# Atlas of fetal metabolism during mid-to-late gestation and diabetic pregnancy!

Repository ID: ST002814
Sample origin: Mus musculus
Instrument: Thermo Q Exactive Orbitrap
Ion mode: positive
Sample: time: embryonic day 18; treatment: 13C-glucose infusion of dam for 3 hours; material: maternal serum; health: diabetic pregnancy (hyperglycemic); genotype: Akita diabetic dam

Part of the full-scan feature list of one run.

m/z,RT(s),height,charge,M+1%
286.1580,291,5.2e4,-,-
131.0530,291,4.9e4,-,-
319.1137,291,4.0e4,-,-
362.1474,291,3.1e4,-,-
445.1626,291,3.1e4,-,-
288.1905,291,3.1e4,-,-
86.0755,291,3.0e4,-,-
338.1364,294,3.7e5,1,25
104.0529,294,2.8e5,-,-
118.0789,294,2.5e5,-,-
212.0718,294,1.7e5,-,-
213.0747,294,1.4e5,-,-
747.2682,294,1.3e5,1,66
227.0419,294,1.1e5,-,-
214.0781,294,5.2e4,-,-
101.0711,294,3.4e4,-,-
124.0966,294,3.3e4,-,-
118.0678,297,3.6e5,-,-
118.0801,297,3.1e5,-,-
118.1026,297,3.0e5,-,-
150.0767,297,2.3e5,-,-
250.0499,297,1.5e5,-,-
150.1078,297,1.4e5,-,-
118.0761,297,1.4e5,-,-
151.0550,297,6.3e4,-,-
155.0445,297,6.3e4,-,-
519.1136,297,6.1e4,-,-
150.0326,297,5.9e4,-,-
227.0630,297,4.1e4,-,-
243.0520,300,3.5e5,-,-
150.1060,300,1.8e5,-,-
431.1671,300,1.2e5,-,-
205.1053,300,8.4e4,-,-
354.1465,300,7.4e4,-,-
119.0740,300,7.3e4,-,-
150.0452,300,5.6e4,-,-
171.0759,300,5.5e4,-,-
249.0601,300,5.3e4,-,-
188.1385,300,5.0e4,-,-
102.0551,300,4.2e4,-,-
